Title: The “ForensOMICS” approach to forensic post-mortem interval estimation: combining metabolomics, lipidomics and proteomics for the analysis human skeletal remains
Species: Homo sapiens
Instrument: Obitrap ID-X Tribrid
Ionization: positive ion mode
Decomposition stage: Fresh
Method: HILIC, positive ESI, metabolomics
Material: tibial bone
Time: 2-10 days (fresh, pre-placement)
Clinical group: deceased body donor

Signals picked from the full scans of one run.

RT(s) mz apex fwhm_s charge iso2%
281 285.1547 6.1e4 8 - -
281 110.0708 5.5e4 5 - -
281 159.0758 5.4e4 6 - -
281 443.3391 5.3e4 21 - -
282 343.1604 1.1e5 5 - -
282 379.1606 6.7e4 20 - -
282 305.0845 5.5e4 5 - -
282 345.2305 5.3e4 65 - -
282 216.0971 1.1e5 5 - -
282 254.0529 5.3e4 5 - -
282 454.2919 5.2e4 8 - -
283 365.1426 1.5e5 6 - -
283 199.0706 1.1e5 5 - -
283 378.2129 4.9e4 5 - -
283 127.0861 6.9e4 10 - -
283 553.0187 6.7e4 8 - -
283 385.1478 4.7e4 5 - -
283 280.0957 4.7e4 33 - -
284 344.2271 3.0e5 66 - -
284 491.3728 1.9e5 25 1 -
284 800.0563 1.8e5 15 - -
284 270.1439 1.6e5 8 - -
284 577.3647 1.2e5 16 - -
284 920.6843 1.2e5 8 - -
284 438.3779 1.1e5 9 - -
284 788.6067 1.1e5 30 - -
284 744.5808 9.9e4 5 - -
284 363.1650 9.5e4 7 - -
284 861.6672 9.4e4 14 1 -
284 339.1654 9.2e4 19 - -
284 170.0917 8.7e4 7 - -
284 356.1921 8.6e4 7 - -
284 521.3335 8.4e4 50 - -
284 612.5024 8.1e4 9 - -
284 524.4506 7.7e4 20 - -
284 622.4381 6.8e4 4 - -
284 722.5077 6.8e4 12 - -
284 371.1919 6.6e4 11 - -
284 800.5579 6.6e4 10 - -
284 761.5364 6.4e4 5 - -
284 508.9928 6.2e4 12 - -
284 424.3625 6.1e4 44 - -
284 408.3677 5.8e4 24 - -
284 468.3065 5.7e4 8 - -
284 430.2285 5.6e4 12 - -
284 292.1262 5.5e4 7 - -
284 519.3753 5.5e4 4 - -
284 393.2091 5.4e4 8 - -
284 820.5088 5.2e4 10 - -
284 640.4015 5.0e4 15 3 -
284 622.3938 4.9e4 20 - -
284 600.4664 4.9e4 7 - -
284 697.4382 4.7e4 21 - -
284 375.3464 4.7e4 20 - -
285 329.1921 9.8e4 7 - -
285 965.7142 4.9e4 62 - -
286 226.1178 1.3e5 7 - -
286 309.0949 6.1e4 5 - -
286 378.1742 5.1e4 8 - -
286 183.0757 1.7e5 7 - -
286 316.1968 7.0e4 6 - -
287 271.1391 1.8e5 7 1 -
287 195.1314 5.2e4 5 - -
287 597.0448 5.0e4 5 - -
288 514.2255 7.4e4 6 - -
288 103.9551 5.4e4 5 - -
289 130.0970 3.2e5 5 - -
289 578.0767 1.6e5 16 - -
289 636.4436 8.8e4 3 - -
289 552.4817 8.1e4 41 1 -
289 865.5929 7.5e4 5 - -
289 567.6938 7.3e4 9 - -
289 344.1921 7.1e4 5 - -
289 665.7946 5.8e4 7 3 -
289 627.4349 5.7e4 4 - -
289 600.3812 5.4e4 5 - -
289 535.3985 3.2e5 58 - -
289 748.5345 3.1e5 4 1 -
289 192.1125 2.5e5 5 1 -
289 442.2286 1.6e5 12 1 -
289 537.6747 1.6e5 49 - -
289 327.2002 1.4e5 51 - -
289 522.9994 1.4e5 3 - -
289 173.4597 1.3e5 2 - -
289 478.9736 1.1e5 11 - -
289 300.2007 1.1e5 88 - -
289 230.1046 1.1e5 5 - -
289 468.2440 1.0e5 7 - -
289 598.0835 9.8e4 2 - -
289 616.9577 8.1e4 11 - -
289 538.3442 8.0e4 6 - -
289 423.2742 7.2e4 36 2 -
289 611.7202 6.8e4 4 - -
289 624.9552 6.5e4 11 - -
289 429.2445 6.1e4 8 - -
289 138.0656 5.9e4 11 - -
289 217.1046 5.4e4 8 - -
289 641.5377 5.3e4 4 - -
289 102.1273 5.2e4 32 - -
289 420.4039 5.2e4 40 - -
289 467.8017 5.1e4 22 - -
289 511.8276 5.0e4 10 - -
289 345.1761 4.6e4 9 - -
289 350.3257 4.6e4 12 - -
290 245.1599 5.0e4 8 - -
291 256.1282 6.6e4 10 - -
291 295.1368 5.6e4 9 - -
291 145.1330 4.8e4 9 - -
292 351.1631 2.4e5 13 1 -
292 173.4621 2.1e5 3 - -
292 312.1543 1.9e5 7 1 -
292 311.1703 1.5e5 6 - -
292 553.7231 1.3e5 3 - -
292 305.1560 1.1e5 14 - -
292 651.1186 7.5e4 5 - -
292 241.1286 7.2e4 7 - -
292 437.2350 4.9e4 6 - -
292 129.0784 4.9e4 4 - -
292 885.5465 4.8e4 24 - -
292 653.4120 4.7e4 35 - -
292 118.1221 5.7e4 6 - -
292 469.8616 4.9e4 7 - -
294 227.9905 7.0e4 7 - -
294 726.5217 3.2e5 65 - -
294 904.6898 2.0e5 78 - -
294 731.9581 1.4e5 11 - -
294 820.0103 1.0e5 4 - -
294 596.7105 9.6e4 9 - -
294 330.1648 7.6e4 9 - -
294 921.6878 5.6e4 9 - -
294 178.1431 5.3e4 4 - -
294 776.4841 5.2e4 11 - -
294 178.1220 5.0e4 11 - -
294 651.4538 5.0e4 19 3 -
294 708.5091 5.0e4 41 - -
294 612.4246 4.9e4 37 - -
294 789.6103 4.8e4 33 - -
294 663.4520 4.7e4 23 - -
295 199.1070 9.9e4 5 - -
295 245.1235 7.6e4 5 - -
295 185.0913 5.0e4 9 - -
295 637.1128 4.9e4 10 - -
296 252.0945 2.8e5 6 1 -
296 228.0970 2.2e5 6 - -
296 212.1022 2.1e5 7 1 -
296 171.1234 1.9e5 6 - -
296 279.1693 1.8e5 6 1 -
296 230.1126 7.2e4 6 - -
296 213.0861 7.1e4 7 - -
296 167.0809 5.6e4 5 - -
296 385.1713 5.2e4 7 - -
297 174.1230 1.9e5 6 - -
297 184.0631 1.4e5 5 - -
297 245.1850 9.4e4 11 - -
297 367.2684 8.9e4 3 - -
297 452.3208 7.9e4 23 - -
297 352.1582 7.6e4 4 - -
297 200.1022 7.2e4 6 - -
297 313.1493 5.3e4 6 - -
297 537.5336 5.2e4 34 - -
298 539.7166 4.8e4 7 - -
298 528.4042 1.4e5 5 - -
298 778.5451 1.4e5 3 - -
298 555.3516 1.2e5 7 - -
298 721.5046 1.2e5 14 - -
298 822.5704 7.9e4 5 - -
298 131.0810 7.5e4 7 - -
298 568.4764 7.2e4 13 - -
298 187.1069 6.9e4 4 - -
298 602.9422 6.0e4 3 - -
298 572.9312 5.9e4 5 - -
298 622.3932 5.7e4 3 - -
298 139.1224 5.2e4 31 - -
298 342.2378 4.8e4 14 - -
300 482.3229 9.8e4 6 - -
301 349.1825 9.4e4 14 - -
301 143.1173 1.1e5 7 - -
301 355.2079 5.1e4 8 - -
302 297.1545 1.3e5 8 - -
302 319.1363 1.0e5 5 - -
303 257.1122 1.7e5 6 - -
303 267.1438 5.0e4 13 - -
304 270.1438 1.2e5 10 - -
304 307.1366 5.6e4 6 - -
304 292.1257 5.1e4 9 - -
305 478.1896 3.0e5 5 1 -
305 814.0718 3.0e5 9 - -
305 514.2255 2.4e5 6 1 -
305 778.0433 2.2e5 10 - -
305 456.2078 2.0e5 5 1 -
305 427.2289 1.8e5 6 - -
305 797.4951 1.5e5 18 2 -
305 602.4409 1.3e5 16 - -
305 449.2109 1.2e5 5 - -
305 400.2181 7.8e4 9 - -
305 524.7070 7.4e4 13 - -
305 877.6619 7.3e4 6 - -
305 452.3936 7.3e4 40 - -
305 422.2003 6.6e4 8 - -
305 328.1961 5.8e4 8 - -
